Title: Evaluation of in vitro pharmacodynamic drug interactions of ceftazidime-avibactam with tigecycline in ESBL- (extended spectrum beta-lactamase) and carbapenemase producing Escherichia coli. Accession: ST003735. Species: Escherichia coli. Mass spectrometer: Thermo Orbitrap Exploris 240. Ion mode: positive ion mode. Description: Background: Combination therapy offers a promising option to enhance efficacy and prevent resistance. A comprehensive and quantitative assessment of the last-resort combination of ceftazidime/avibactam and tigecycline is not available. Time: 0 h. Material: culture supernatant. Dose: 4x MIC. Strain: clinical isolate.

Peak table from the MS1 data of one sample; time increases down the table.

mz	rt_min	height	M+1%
450.187	10.23	8.0e5	21
269.176	10.23	7.6e5	-
513.313	10.23	7.3e5	-
354.213	10.23	7.3e5	-
359.240	10.23	6.8e5	-
216.086	10.23	6.7e5	-
110.057	10.23	6.4e5	-
269.101	10.23	6.3e5	-
272.135	10.24	4.2e6	12
269.146	10.24	7.2e5	-
150.058	10.26	4.4e6	-
390.187	10.26	2.0e6	22
245.119	10.29	1.6e6	-
555.229	10.29	1.5e6	26
412.184	10.29	1.1e6	-
537.266	10.29	1.1e6	43
484.203	10.29	7.5e5	-
331.161	10.29	7.4e5	-
269.222	10.29	6.4e5	-
70.065	10.31	5.9e6	-
120.081	10.31	2.0e6	-
74.060	10.31	1.8e6	-
245.121	10.31	1.5e6	-
513.266	10.31	8.0e5	-
568.260	10.31	7.6e5	-
502.250	10.34	3.3e6	24
489.219	10.34	2.2e6	23
578.266	10.34	2.1e6	27
516.313	10.34	1.8e6	-
515.282	10.34	1.6e6	18
591.297	10.34	1.2e6	-
259.142	10.34	6.6e5	-
246.110	10.35	1.7e6	-
267.095	10.35	1.3e6	-
70.064	10.35	1.2e6	-
233.956	10.35	1.1e6	-
755.355	10.35	1.1e6	44
460.312	10.37	6.9e6	21
150.058	10.37	4.2e6	-
72.081	10.37	4.1e6	-
536.307	10.37	8.9e5	34
237.963	10.37	8.8e5	-
356.142	10.37	6.4e5	-
90.055	10.38	5.2e6	-
420.185	10.38	6.7e5	-
475.239	10.40	1.4e6	20
318.166	10.40	1.1e6	13
604.281	10.40	8.9e5	37
322.197	10.40	8.1e5	-
256.165	10.41	2.7e6	15
199.082	10.41	9.0e5	-
361.171	10.41	7.1e5	-
365.218	10.41	5.9e5	-
276.107	10.43	3.9e6	11
411.235	10.43	6.6e5	44
244.129	10.44	4.2e6	-
586.282	10.44	3.5e6	27
191.102	10.44	2.2e6	8
323.184	10.44	2.0e6	-
290.123	10.44	1.1e6	-
372.187	10.44	1.1e6	21
517.286	10.44	9.7e5	27
258.156	10.44	9.7e5	-
173.092	10.44	9.5e5	-
428.286	10.44	8.2e5	27
168.077	10.46	5.0e6	9
227.655	10.46	1.3e6	26
485.235	10.46	7.7e5	22
231.097	10.47	4.4e6	10
229.129	10.47	1.9e6	12
86.096	10.49	6.4e6	-
244.165	10.49	7.2e5	-
123.084	10.50	2.0e6	-
72.081	10.52	4.0e6	-
311.124	10.52	3.0e6	15
227.102	10.52	3.0e6	-
293.113	10.52	1.8e6	18
467.261	10.52	1.7e6	20
520.276	10.52	9.3e5	-
230.150	10.52	8.4e5	-
346.161	10.52	7.6e5	-
230.113	10.54	9.5e5	-
275.135	10.54	7.0e5	-
90.055	10.55	5.6e6	-
203.103	10.55	1.4e6	15
147.076	10.57	3.9e6	6
581.814	10.57	1.1e6	58
359.265	10.57	7.9e5	20
556.272	10.58	7.8e5	28
511.323	10.58	7.1e5	23
458.297	10.58	7.0e5	26
186.124	10.60	5.5e6	11
562.271	10.60	8.7e5	33
414.198	10.60	8.7e5	24
150.058	10.64	4.3e6	-
74.060	10.64	1.9e6	-
120.081	10.64	1.8e6	-
345.224	10.64	1.4e6	21
332.237	10.66	2.2e6	9
118.086	10.67	6.7e6	-
120.065	10.67	5.5e6	-
86.096	10.69	6.7e6	-
323.184	10.69	1.2e6	-
310.185	10.69	6.8e5	-
159.076	10.70	3.1e6	-
70.064	10.70	1.2e6	-
575.398	10.70	7.4e5	37
289.200	10.72	4.6e6	-
362.156	10.72	8.9e5	17
189.087	10.74	1.9e6	-
272.135	10.74	1.1e6	-
72.051	10.74	6.2e5	-
176.103	10.75	7.2e6	7
86.096	10.75	6.4e6	-
104.070	10.75	3.7e6	-
237.090	10.75	3.2e6	-
74.060	10.75	1.8e6	-
612.298	10.75	6.2e5	-
203.150	10.77	2.2e6	11
376.171	10.77	8.8e5	-
86.096	10.78	5.7e6	-
603.334	10.78	3.6e6	26
288.213	10.78	1.8e6	-
290.123	10.78	9.4e5	-
467.261	10.78	8.7e5	-
148.060	10.80	2.6e6	-
120.081	10.80	1.6e6	-
118.086	10.81	6.6e6	-
150.058	10.81	4.5e6	-
372.237	10.81	9.9e5	-
274.187	10.83	4.7e6	9
84.044	10.83	2.1e6	-
428.261	10.83	2.1e6	19
389.119	10.83	9.1e5	-
330.177	10.84	1.6e6	26
744.351	10.84	8.2e5	32
403.230	10.86	1.0e6	22
457.240	10.87	4.2e6	19
346.183	10.87	1.6e6	-
414.198	10.87	1.1e6	-
388.099	10.87	6.1e5	-
267.101	10.89	5.6e6	12
343.172	10.90	2.4e6	15
130.051	10.90	2.1e6	-
148.067	10.90	9.4e5	-
85.028	10.90	9.0e5	-
175.119	10.90	6.4e5	-
148.085	10.92	1.4e6	-
297.108	10.92	1.3e6	-
148.053	10.92	7.9e5	-
345.224	10.94	7.1e6	18
218.125	10.94	4.1e6	8
375.224	10.94	1.8e6	30
149.057	10.94	1.7e6	-
153.077	10.94	1.5e6	-
556.319	10.94	1.1e6	32
476.282	10.95	1.5e6	26
131.034	10.95	1.4e6	-
290.209	10.95	1.3e6	13
451.266	10.95	7.6e5	-
228.417	10.97	8.2e5	-
295.178	10.97	7.6e5	-
243.170	10.98	5.4e6	13
261.194	10.98	3.7e6	-
129.102	10.98	2.0e6	-
84.079	10.98	1.9e6	-
244.129	10.98	1.3e6	-
84.080	10.98	9.8e5	-
228.418	10.98	6.5e5	-
519.386	11.00	2.0e6	26
84.081	11.00	1.3e6	-
502.298	11.00	9.9e5	28
65.050	11.00	8.4e5	-
148.086	11.00	7.6e5	-
282.179	11.00	7.5e5	-
177.087	11.01	3.4e6	-
299.100	11.01	1.7e6	-
428.261	11.01	1.5e6	26
416.177	11.01	9.4e5	-
159.076	11.01	6.9e5	-
361.701	11.03	1.1e6	56
456.209	11.03	1.0e6	-
584.267	11.03	7.1e5	-
345.249	11.04	7.3e6	14
528.314	11.04	5.7e6	26
499.298	11.04	3.9e6	21
376.171	11.04	1.8e6	-
488.307	11.04	1.7e6	21
246.181	11.04	8.7e5	-
442.229	11.04	8.0e5	21
568.272	11.04	7.7e5	-
118.086	11.06	6.5e6	-
409.244	11.06	5.0e6	23
260.160	11.06	1.6e6	14
415.193	11.06	1.4e6	-
737.357	11.06	8.3e5	48
201.087	11.06	8.2e5	-
343.234	11.08	1.9e6	19
203.139	11.08	1.0e6	-
514.298	11.08	9.1e5	28
612.345	11.08	8.3e5	27
388.171	11.08	8.1e5	19
331.234	11.09	3.5e6	19
458.297	11.09	1.8e6	29
362.156	11.09	1.3e6	19
189.087	11.09	8.4e5	-
90.055	11.11	4.8e6	-
72.081	11.11	3.8e6	-
104.070	11.11	3.1e6	-
74.060	11.11	1.6e6	-
485.308	11.11	8.7e5	31
368.148	11.11	6.5e5	16
319.140	11.12	5.4e6	17
302.171	11.12	3.6e6	15
354.115	11.12	2.2e6	14
499.251	11.12	1.3e6	19
446.243	11.12	1.2e6	21
446.735	11.14	2.4e6	41
618.324	11.14	2.4e6	29
343.161	11.14	1.7e6	-
324.119	11.14	1.2e6	16
543.240	11.14	8.8e5	27
412.171	11.15	4.9e6	21
190.118	11.15	3.4e6	8
354.177	11.15	8.7e5	-
231.097	11.15	6.0e5	-
390.211	11.17	1.7e6	34
389.239	11.17	1.6e6	18
201.984	11.17	1.3e6	-
173.092	11.17	7.1e5	-
260.189	11.17	6.7e5	-
90.055	11.18	5.1e6	-
120.081	11.18	1.8e6	-
603.334	11.18	1.7e6	33
150.058	11.20	4.1e6	-
72.081	11.20	4.0e6	-
288.207	11.20	3.1e6	-
282.179	11.20	6.0e5	-
260.188	11.21	8.7e5	-
375.224	11.23	3.4e6	19
289.200	11.23	2.8e6	9
274.212	11.23	2.3e6	11
84.081	11.23	6.2e5	-
70.065	11.25	4.7e6	-
376.171	11.25	3.3e6	20
104.070	11.25	3.1e6	-
90.055	11.26	5.0e6	-
690.402	11.26	7.0e5	38
201.087	11.28	5.0e6	8
387.187	11.28	1.5e6	17
225.123	11.28	1.1e6	13
604.282	11.28	1.0e6	36
313.174	11.29	2.9e6	42
610.282	11.29	1.4e6	-
625.341	11.31	6.0e6	26
342.177	11.31	4.5e6	13
317.218	11.31	1.9e6	15
240.098	11.31	9.3e5	-
665.361	11.31	6.4e5	52
120.065	11.32	4.4e6	-
207.097	11.32	4.2e6	8
104.070	11.32	3.1e6	-
375.206	11.32	1.7e6	19
334.180	11.32	1.5e6	27
189.087	11.32	1.3e6	8
388.182	11.32	8.7e5	17
223.075	11.32	7.4e5	-
330.202	11.32	7.3e5	21
410.164	11.32	6.3e5	-
601.341	11.34	1.7e6	30
584.339	11.34	1.3e6	30
321.192	11.34	7.7e5	46
746.382	11.35	1.2e6	37
641.376	11.35	1.0e6	40
375.235	11.37	8.7e5	-
472.203	11.37	7.1e5	19
255.134	11.37	6.4e5	-
218.113	11.38	2.2e6	-
148.060	11.40	3.7e6	-
558.324	11.40	2.6e6	22
486.292	11.40	1.6e6	21
177.087	11.40	1.3e6	-
417.245	11.40	6.7e5	-
241.079	11.42	1.5e6	14
440.238	11.42	1.0e6	49
320.145	11.42	7.9e5	-
74.060	11.43	1.4e6	-
156.077	11.43	8.0e5	-
237.134	11.43	6.7e5	-
354.115	11.43	6.0e5	-
148.060	11.46	3.1e6	-
260.187	11.46	1.5e6	-
122.083	11.46	7.3e5	-
356.193	11.46	7.3e5	-
408.222	11.46	6.2e5	37
403.230	11.48	4.1e6	19
476.282	11.49	5.3e6	19
440.166	11.49	1.1e6	23
517.225	11.49	7.6e5	-
402.246	11.51	6.0e5	21
70.065	11.52	4.9e6	-
261.194	11.52	2.2e6	-
74.060	11.52	1.6e6	-
472.215	11.52	1.2e6	23
278.153	11.52	9.3e5	-
133.061	11.52	6.7e5	-
259.129	11.52	6.5e5	-
802.844	11.52	6.0e5	92
260.188	11.54	2.2e6	-
542.256	11.54	2.1e6	24
519.386	11.54	1.8e6	30
226.082	11.54	1.7e6	12
282.179	11.54	1.1e6	19
564.238	11.54	7.7e5	-
632.335	11.54	7.0e5	31
643.352	11.54	6.3e5	36
260.184	11.54	6.3e5	-
296.109	11.54	6.2e5	-
260.254	11.54	6.0e5	-
260.204	11.55	2.1e6	-
485.235	11.55	1.3e6	22
207.097	11.57	2.8e6	9
602.325	11.57	1.5e6	35
60.044	11.57	7.9e5	-
90.055	11.59	4.8e6	-
70.065	11.59	4.5e6	-
597.335	11.59	4.4e6	33
242.186	11.59	3.2e6	-
104.070	11.59	3.0e6	-
416.166	11.59	9.3e5	22
379.209	11.59	8.5e5	17
604.282	11.59	6.8e5	-
205.082	11.60	3.1e6	8
294.167	11.60	1.7e6	13
554.304	11.60	1.5e6	29
86.095	11.60	6.7e5	-
810.361	11.62	2.1e6	49
147.113	11.62	1.0e6	12
248.124	11.62	8.4e5	-
630.272	11.62	6.7e5	58
86.096	11.63	6.6e6	-
253.085	11.63	1.1e6	-
514.287	11.63	1.1e6	28
357.249	11.63	1.0e6	-
352.063	11.63	9.7e5	-
416.261	11.63	7.4e5	-
271.090	11.65	3.6e6	10
497.209	11.65	1.8e6	17
74.060	11.65	1.6e6	-
250.105	11.65	1.2e6	-
287.064	11.65	6.4e5	-
423.224	11.66	6.8e6	23
72.081	11.66	3.6e6	-
213.087	11.66	6.6e5	-
70.065	11.68	4.5e6	-
375.224	11.68	4.0e6	17
504.277	11.68	2.0e6	27
118.086	11.71	5.6e6	-
418.218	11.71	3.5e6	22
497.283	11.71	2.1e6	19
374.156	11.71	1.6e6	18
350.156	11.71	9.4e5	15
573.251	11.71	8.2e5	25
88.039	11.72	4.8e6	-
249.145	11.72	3.4e6	20
362.156	11.72	1.9e6	-
257.161	11.72	1.2e6	21
376.171	11.72	1.1e6	25
444.172	11.72	1.1e6	13
187.071	11.72	9.2e5	-
192.087	11.72	8.0e5	-
299.100	11.74	6.0e6	10
184.073	11.74	2.5e6	7
553.291	11.74	1.8e6	49
317.145	11.74	9.7e5	16
189.087	11.74	7.7e5	-
70.029	11.75	1.4e6	-
373.172	11.75	1.1e6	15
162.097	11.77	3.8e6	-
331.234	11.77	1.2e6	18
319.993	11.77	7.9e5	-
346.221	11.77	7.8e5	-
157.074	11.79	1.4e6	-
134.047	11.79	8.6e5	-
453.031	11.79	8.1e5	-
138.058	11.79	6.9e5	-
544.320	11.79	6.4e5	-
134.048	11.79	6.2e5	-
416.159	11.80	2.8e6	21
427.182	11.80	1.2e6	22
471.292	11.80	9.7e5	25
134.042	11.80	9.3e5	-
217.082	11.80	6.6e5	-
329.157	11.80	6.0e5	-
306.159	11.82	6.7e6	12
460.251	11.83	6.5e5	23
158.081	11.85	1.0e6	-
156.103	11.85	6.1e5	-
156.080	11.86	3.0e6	-
157.074	11.86	2.3e6	-
